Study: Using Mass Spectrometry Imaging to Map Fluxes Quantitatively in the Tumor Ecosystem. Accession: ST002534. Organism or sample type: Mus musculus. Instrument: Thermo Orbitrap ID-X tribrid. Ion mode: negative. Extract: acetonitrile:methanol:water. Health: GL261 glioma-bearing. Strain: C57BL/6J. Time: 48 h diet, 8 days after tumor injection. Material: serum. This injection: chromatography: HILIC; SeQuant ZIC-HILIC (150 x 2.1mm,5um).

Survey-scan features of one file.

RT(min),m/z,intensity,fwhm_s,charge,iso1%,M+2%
11.53,92.036,4.6e3,91,-,-,-
11.53,237.124,4.1e3,243,-,-,-
11.53,622.904,4.0e3,13,-,-,-
11.57,284.270,1.0e4,22,1,21,-
11.57,255.241,5.0e3,107,-,-,-
11.57,200.953,3.6e3,207,-,-,-
11.57,687.922,2.9e3,13,-,-,-
11.61,252.934,1.1e4,239,-,-,-
11.65,90.028,2.1e4,287,-,-,-
11.65,550.832,1.3e4,121,-,-,-
11.65,274.884,1.0e4,18,-,-,-
11.68,174.961,3.5e4,38,-,-,-
11.68,317.863,7.2e3,11,-,-,-
11.68,279.235,5.3e3,27,1,29,-
11.68,255.242,5.0e3,105,-,-,-
11.76,91.031,1.3e4,24,-,-,-
11.79,103.041,8.9e3,11,-,-,-
11.79,537.933,3.2e3,20,-,-,-
11.83,174.108,9.3e4,15,1,3,5
11.83,525.034,3.3e4,18,1,30,7
11.83,700.999,1.8e4,20,1,38,11
11.83,371.051,9.6e3,18,1,29,-
11.83,722.981,9.4e3,22,1,46,-
11.83,547.016,8.4e3,20,1,38,-
11.83,175.111,7.0e3,13,-,-,-
11.83,624.933,4.2e3,20,-,-,-
11.83,178.060,3.8e3,18,-,-,-
11.83,699.146,3.2e3,11,1,57,-
11.83,613.943,3.2e3,18,2,59,-
11.83,548.979,3.2e3,15,-,-,-
11.83,724.944,2.9e3,18,-,-,-
11.87,131.083,1.5e5,15,1,3,1
11.87,89.026,9.1e3,20,-,-,-
11.87,94.982,6.5e3,24,-,-,-
11.87,96.977,3.9e3,53,-,-,-
11.87,156.078,3.2e3,15,-,-,-
11.90,171.104,6.9e3,38,-,-,-
11.90,255.226,4.0e3,24,-,-,-
11.90,326.868,2.9e3,33,-,-,-
11.94,116.929,7.9e3,65,-,-,-
11.94,121.041,3.0e3,168,-,-,-
11.98,80.965,4.9e3,16,-,-,-
11.98,101.025,4.3e3,33,-,-,-
11.98,96.970,3.7e3,18,-,-,-
12.01,274.882,1.8e4,36,1,11,-
12.01,350.912,4.6e3,18,-,-,-
12.01,88.041,4.2e3,18,-,-,-
12.01,75.009,3.8e3,22,-,-,-
12.01,626.842,2.9e3,58,-,-,-
12.01,341.322,2.9e3,47,-,-,-
12.05,272.925,8.4e4,36,-,-,-
12.05,129.057,4.3e3,27,-,-,-
12.09,174.953,2.2e4,27,-,-,-
12.09,702.851,8.1e3,114,-,-,-
12.09,80.965,5.9e3,20,-,-,-
12.09,194.927,5.0e3,36,-,-,-
12.09,677.850,3.1e3,83,-,-,-
12.13,174.954,2.0e4,16,-,-,-
12.13,227.204,1.4e4,62,-,-,-
12.13,461.867,5.0e3,94,-,-,-
12.13,255.226,4.5e3,47,-,-,-
12.13,625.859,4.2e3,40,-,-,-
12.13,174.950,3.6e3,22,-,-,-
12.13,194.929,3.2e3,42,-,-,-
12.16,96.962,4.6e3,11,-,-,-
12.16,637.834,4.2e3,49,-,-,-
12.20,572.813,1.2e4,103,-,-,-
12.20,91.031,1.2e4,25,-,-,-
12.20,317.863,8.8e3,25,-,-,-
12.20,212.912,6.2e3,101,-,-,-
12.20,350.909,5.5e3,60,-,-,-
12.20,337.822,3.5e3,22,-,-,-
12.20,742.868,3.2e3,45,-,-,-
12.24,176.917,3.2e4,22,-,-,-
12.24,726.796,8.1e3,83,-,-,-
12.24,538.859,3.7e3,36,-,-,-
12.24,135.046,3.7e3,29,-,-,-
12.24,216.934,2.9e3,239,-,-,-
12.28,549.851,1.2e4,94,-,-,-
12.28,281.251,1.1e4,16,-,-,-
12.28,636.849,5.0e3,29,-,-,-
12.31,174.961,2.7e4,11,-,-,-
12.31,83.025,1.3e4,163,-,-,-
12.31,116.072,8.6e3,42,-,-,-
12.31,88.040,5.1e3,89,-,-,-
12.31,350.935,5.0e3,116,-,-,-
12.31,312.904,4.2e3,56,-,-,-
12.35,461.871,3.7e3,40,-,-,-
12.39,176.918,3.0e4,16,-,-,-
12.39,724.832,1.7e4,99,-,-,-
12.39,654.885,5.7e3,94,-,-,-
12.39,655.869,4.8e3,81,-,-,-
12.39,567.886,4.1e3,81,-,-,-
12.39,548.856,3.6e3,27,-,-,-
12.39,568.843,3.0e3,96,-,-,-
12.42,174.961,3.1e4,45,-,-,-
12.42,89.026,1.0e4,31,-,-,-
12.42,748.778,4.2e3,58,-,-,-
12.42,117.019,3.0e3,245,-,-,-
12.46,125.900,1.2e4,38,-,-,-
12.46,87.009,3.6e3,25,-,-,-
12.46,194.868,3.3e3,47,-,-,-
12.50,317.861,1.2e4,239,-,-,-
12.50,91.031,1.1e4,22,-,-,-
12.50,128.035,6.1e3,241,-,-,-
12.50,116.929,3.5e3,40,-,-,-
12.54,107.934,7.6e3,107,-,-,-
12.54,79.957,4.3e3,45,-,-,-
12.54,174.950,4.1e3,13,-,-,-
12.54,269.251,3.4e3,110,-,-,-
12.57,130.088,2.2e4,241,-,-,-
12.57,760.904,1.4e4,81,-,-,-
12.57,89.026,1.1e4,36,-,-,-
12.57,78.961,8.9e3,9,-,-,-
12.57,584.939,7.5e3,85,-,-,-
12.57,754.841,4.5e3,22,-,-,-
12.57,405.843,3.2e3,123,-,-,-
12.57,274.916,3.0e3,47,-,-,-
12.61,105.936,2.7e4,90,-,-,-
12.61,174.953,1.8e4,29,-,-,-
12.61,234.938,1.5e4,56,-,-,-
12.61,196.867,3.0e3,90,-,-,-
12.65,608.885,9.1e3,56,-,-,-
12.65,255.241,5.0e3,74,-,-,-
12.65,784.861,4.4e3,63,-,-,-
12.65,561.826,2.9e3,31,-,-,-
12.69,166.056,4.3e3,49,-,-,-
12.69,538.863,3.2e3,54,-,-,-
12.69,138.937,2.9e3,23,-,-,-
12.72,123.902,2.7e4,161,-,-,-
12.72,125.900,1.2e4,65,-,-,-
12.72,102.056,3.6e3,38,-,-,-
12.76,87.009,8.7e3,58,-,-,-
12.76,537.876,4.9e3,94,-,-,-
12.76,230.914,4.7e3,123,-,-,-
12.76,782.885,4.1e3,76,-,-,-
12.80,91.031,1.1e4,52,-,-,-
12.80,666.859,7.3e3,76,-,-,-
12.80,255.226,4.0e3,23,-,-,-
12.80,318.980,3.0e3,241,-,-,-
12.84,101.024,1.0e4,170,-,-,-
12.84,121.029,7.7e3,168,-,-,-
12.84,96.970,3.7e3,25,-,-,-
12.87,171.104,6.9e3,29,-,-,-
12.91,80.965,7.7e3,47,-,-,-
12.95,93.002,1.2e5,259,-,-,-
12.95,103.040,2.1e4,47,-,-,-
12.95,68.996,9.5e3,54,-,-,-
12.95,124.040,5.3e3,121,-,-,-
12.95,643.895,4.0e3,83,-,-,-
12.95,90.010,3.2e3,205,-,-,-
12.99,350.935,4.1e3,43,-,-,-
12.99,112.051,3.8e3,58,-,-,-
13.02,76.970,4.5e4,58,-,-,-
13.02,116.072,1.6e4,96,-,-,-
13.02,227.203,1.4e4,27,-,-,-
13.02,115.076,5.3e3,90,-,-,-
13.02,75.009,3.6e3,129,-,-,-
13.02,312.903,3.2e3,31,-,-,-
13.02,570.835,2.9e3,67,-,-,-
13.02,282.254,2.9e3,56,-,-,-
13.06,112.988,4.7e3,34,-,-,-
13.06,257.239,4.5e3,248,-,-,-
13.06,129.092,4.0e3,105,-,-,-
13.10,174.961,2.9e4,49,-,-,-
13.10,91.040,6.6e3,188,-,-,-
13.10,94.982,6.1e3,22,-,-,-
13.10,350.910,4.1e3,45,-,-,-
13.10,388.868,4.1e3,105,-,-,-
13.10,647.841,3.9e3,67,-,-,-
13.10,556.853,3.0e3,20,-,-,-
13.14,326.866,4.7e3,27,-,-,-
13.14,92.036,3.8e3,31,-,-,-
13.14,726.810,3.6e3,40,-,-,-
13.17,230.916,3.6e3,107,-,-,-
13.17,452.857,2.9e3,78,-,-,-
13.21,156.941,7.4e3,13,-,-,-
13.21,68.996,6.1e3,36,-,-,-
13.21,637.837,4.5e3,22,-,-,-
13.21,394.873,4.3e3,121,-,-,-
13.21,143.071,3.6e3,159,-,-,-
13.21,124.041,3.2e3,67,-,-,-
13.21,332.340,3.1e3,31,-,-,-
13.25,414.859,1.1e4,105,-,-,-
13.25,166.054,9.4e3,183,-,-,-
13.25,550.845,8.6e3,47,-,-,-
13.25,228.205,3.0e3,250,-,-,-
13.28,156.950,2.7e4,34,1,18,-
13.28,89.026,1.0e4,16,-,-,-
13.28,91.024,6.1e3,31,-,-,-
13.28,213.186,5.1e3,147,-,-,-
13.28,96.962,3.3e3,27,-,-,-
13.28,87.009,3.3e3,16,-,-,-
13.28,538.862,3.1e3,38,-,-,-
13.32,374.879,3.6e4,96,-,-,-
13.32,78.961,7.5e3,11,-,-,-
13.32,212.915,3.7e3,105,-,-,-
13.32,174.966,3.7e3,36,-,-,-
13.36,174.965,5.6e3,34,-,-,-
13.36,253.220,5.0e3,241,1,25,-
13.40,174.953,2.0e4,13,-,-,-
13.40,174.954,1.4e4,9,-,-,-
13.40,174.951,7.0e3,13,-,-,-
13.40,572.826,6.9e3,22,-,-,-
13.40,350.910,4.6e3,20,-,-,-
13.40,255.226,4.4e3,45,-,-,-
13.40,594.795,4.2e3,101,-,-,-
13.43,216.926,1.0e5,65,-,-,-
13.43,548.868,8.3e4,101,-,-,-
13.43,234.936,5.1e4,56,-,-,-
13.43,549.855,1.1e4,11,-,-,-
13.43,560.842,7.8e3,92,-,-,-
13.43,648.823,4.8e3,99,-,-,-
13.43,625.859,4.4e3,34,-,-,-
13.43,472.857,3.6e3,58,-,-,-
13.43,174.950,3.5e3,27,-,-,-
13.43,221.155,3.1e3,23,-,-,-
13.43,410.859,3.0e3,58,-,-,-
13.47,372.904,1.3e5,101,1,1,-
13.47,570.850,3.8e4,34,-,-,-
13.47,156.950,2.4e4,11,-,-,-
13.47,174.962,2.0e4,25,-,-,-
13.47,78.960,1.5e4,11,-,-,-
13.47,746.814,1.1e4,92,-,-,-
13.47,396.861,9.3e3,40,-,-,-
13.47,89.026,8.2e3,11,-,-,-
13.47,80.965,6.7e3,18,-,-,-
13.47,94.982,6.1e3,14,-,-,-
13.47,91.024,6.0e3,11,-,-,-
13.47,559.858,5.9e3,18,-,-,-
13.47,659.817,5.6e3,11,-,-,-
13.47,90.971,5.1e3,31,-,-,-
13.47,436.841,4.5e3,47,-,-,-
13.47,156.954,3.4e3,96,-,-,-
13.47,594.809,3.3e3,11,-,-,-
13.47,78.961,2.9e3,31,-,-,-
13.51,394.885,5.5e4,9,-,-,-
13.51,174.961,2.8e4,9,-,-,-
13.51,592.832,2.1e4,9,-,-,-
13.51,156.950,1.5e4,11,-,-,-
13.51,94.993,1.5e4,49,-,-,-
13.51,100.985,1.1e4,16,-,-,-
13.51,89.026,9.6e3,16,-,-,-
13.51,116.072,8.3e3,20,-,-,-
13.51,768.796,7.3e3,22,-,-,-
13.51,78.961,6.9e3,14,-,-,-
13.51,156.952,6.2e3,25,-,-,-
13.51,790.778,5.5e3,7,-,-,-
13.51,91.023,5.3e3,9,-,-,-
13.51,112.988,4.5e3,11,-,-,-
13.51,494.845,4.2e3,11,-,-,-
13.51,135.046,4.2e3,67,-,-,-
13.51,582.823,4.0e3,13,-,-,-
13.51,658.831,4.0e3,16,-,-,-
13.51,92.036,3.8e3,40,-,-,-
13.51,89.027,3.5e3,13,-,-,-
13.51,331.002,3.2e3,27,-,-,-
13.51,73.029,2.9e3,14,-,-,-
13.55,416.867,5.7e4,9,-,-,-
13.55,438.849,2.4e4,9,-,-,-
13.55,614.813,1.6e4,7,-,-,-
13.55,460.831,1.5e4,9,-,-,-
13.55,658.778,8.3e3,7,-,-,-
13.55,427.857,7.9e3,11,-,-,-
13.55,544.814,7.4e3,11,-,-,-
13.55,418.843,5.0e3,14,-,-,-
13.55,255.242,4.3e3,16,-,-,-
13.55,196.944,4.2e3,20,-,-,-
13.55,294.179,3.5e3,245,-,-,-
13.58,166.958,1.3e5,7,-,-,-
13.58,162.960,1.0e5,9,-,-,-
13.58,144.976,1.0e5,9,-,-,-
13.58,188.939,6.6e4,13,-,-,-
13.58,346.867,1.4e4,7,-,-,-
13.58,399.850,1.3e4,9,-,-,-
13.58,174.963,1.3e4,29,-,-,-
13.58,284.270,1.1e4,22,-,-,-
13.58,388.859,1.1e4,9,-,-,-
13.58,335.876,9.2e3,7,-,-,-
13.58,366.863,7.9e3,11,-,-,-
13.58,129.057,5.5e3,20,-,-,-
13.58,650.778,4.0e3,13,-,-,-
13.58,89.026,3.5e3,11,-,-,-
13.62,236.931,5.7e4,34,-,-,-
13.62,589.797,4.5e3,11,-,-,-
13.62,472.828,3.9e3,9,-,-,-
13.66,135.972,3.6e3,11,-,-,-
13.70,280.921,1.1e4,34,-,-,-
13.73,324.885,5.8e4,30,-,-,-
13.73,162.956,1.6e4,17,-,-,-
13.73,302.903,1.4e4,28,-,-,-
13.73,427.352,7.4e3,17,-,-,-
13.73,162.954,7.2e3,19,-,-,-
13.73,280.924,6.7e3,34,-,-,-
13.73,280.895,4.8e3,28,-,-,-
13.73,173.425,3.9e3,87,-,-,-
13.73,340.917,3.3e3,28,-,-,-
13.73,514.832,3.3e3,24,-,-,-
13.77,364.878,8.0e4,25,-,-,-
13.77,298.906,5.7e4,28,-,-,-
13.77,479.833,3.7e4,21,-,-,-
13.77,621.817,1.3e4,16,-,-,-
13.77,278.942,1.2e4,32,-,-,-
13.77,164.964,1.1e4,18,-,-,-
13.77,309.894,1.0e4,14,-,-,-
13.77,749.763,1.0e4,17,-,-,-
13.77,381.883,9.9e3,14,-,-,-
13.77,386.859,9.2e3,25,-,-,-
13.77,273.925,9.1e3,18,-,-,-
13.77,334.879,6.4e3,18,-,-,-
13.77,598.789,5.2e3,19,-,-,-
13.77,166.952,4.1e3,19,-,-,-
13.77,286.901,4.0e3,21,-,-,-
13.77,361.888,3.7e3,23,-,-,-
13.77,392.867,3.4e3,21,-,-,-
13.77,432.855,3.3e3,23,-,-,-
13.80,373.868,8.3e4,18,1,3,-
13.80,536.815,6.1e4,23,-,-,-
13.80,150.963,4.4e4,21,-,-,-
13.80,521.824,3.1e4,19,1,8,-
13.80,244.963,3.0e4,18,-,-,-
13.80,334.886,3.0e4,18,-,-,-
13.80,269.928,2.8e4,18,-,-,-
13.80,250.940,2.7e4,18,-,-,-
13.80,181.009,2.7e4,18,-,-,-
13.80,287.899,1.8e4,16,-,-,-
13.80,142.996,1.8e4,14,-,-,-
13.80,168.973,1.6e4,18,-,-,-
13.80,145.979,1.3e4,18,-,-,-
13.80,526.843,1.3e4,14,-,-,-
13.80,420.865,1.1e4,12,-,-,-
13.80,242.947,8.7e3,21,-,-,-
13.80,390.380,8.6e3,12,2,51,-
13.80,128.981,8.6e3,18,-,-,-
13.80,268.937,8.5e3,18,-,-,-
13.80,791.741,8.3e3,16,-,-,-
13.80,230.950,8.3e3,14,-,-,-
13.80,82.975,8.3e3,14,-,-,-
13.80,425.854,8.2e3,18,-,-,-
13.80,552.811,7.8e3,16,-,-,-
13.80,294.917,7.8e3,14,-,-,-
13.80,384.865,7.2e3,25,-,-,-
13.80,616.798,6.9e3,23,-,-,-
13.80,163.965,6.5e3,16,-,-,-
13.80,351.886,6.4e3,10,-,-,-
13.80,610.825,5.4e3,14,-,-,-
13.80,480.334,5.3e3,16,-,-,-
13.80,294.890,5.1e3,17,-,-,-
13.80,574.820,5.0e3,8,-,-,-
13.80,354.925,5.0e3,14,-,-,-
13.80,739.261,4.7e3,12,-,-,-
13.80,98.022,4.5e3,16,-,-,-
13.80,691.763,4.4e3,19,-,-,-
13.80,633.297,4.3e3,8,-,-,-
13.80,318.893,3.9e3,25,-,-,-
13.80,866.717,3.7e3,12,-,-,-
13.80,612.826,3.7e3,10,-,-,-
13.80,341.384,3.6e3,14,-,-,-
13.80,499.842,3.5e3,23,-,-,-
13.80,74.269,3.4e3,12,-,-,-
13.80,652.816,3.2e3,10,-,-,-
13.80,228.822,2.9e3,10,-,-,-
13.83,270.943,1.3e5,18,-,-,-
13.83,718.763,1.2e5,14,1,7,5
13.83,376.908,1.1e5,16,-,-,-
13.83,182.989,1.1e5,18,-,-,-
13.83,416.900,1.0e5,14,1,5,-
13.83,348.388,9.0e4,14,2,56,-
13.83,190.955,8.5e4,18,-,-,-
13.83,559.816,8.4e4,12,1,7,-
13.83,430.850,7.8e4,25,-,-,-
13.83,389.878,7.8e4,12,1,6,-
13.83,401.370,7.7e4,14,1,6,-
13.83,368.384,7.2e4,12,2,54,-
13.83,426.850,7.1e4,19,-,-,-
13.83,256.927,6.4e4,16,-,-,-
13.83,453.851,6.3e4,14,1,6,-
13.83,206.950,6.1e4,14,-,-,-
13.83,482.872,5.4e4,16,1,8,-
13.83,296.919,5.0e4,16,-,-,-
13.83,470.843,4.7e4,23,1,6,-
13.83,665.780,4.4e4,12,1,13,-
13.83,579.812,4.3e4,12,-,-,-
13.83,652.791,4.2e4,14,-,-,-
13.83,362.892,4.0e4,16,-,-,-
13.83,590.816,3.4e4,14,-,-,-
13.83,402.884,3.0e4,14,-,-,-
13.83,162.965,2.7e4,8,-,-,-
13.83,685.777,2.6e4,12,-,-,-
13.83,642.780,2.4e4,23,-,-,-
13.83,312.914,2.4e4,16,-,-,-
13.83,802.745,2.3e4,14,-,-,-
13.83,325.907,2.2e4,12,-,-,-
13.83,388.888,2.1e4,12,-,-,-
13.83,295.405,2.1e4,16,-,-,-
13.83,244.965,1.9e4,16,-,-,-
13.83,408.884,1.9e4,12,-,-,-
13.83,68.090,1.8e4,12,-,-,-
13.83,632.794,1.8e4,18,-,-,-
13.83,601.807,1.8e4,12,-,-,-
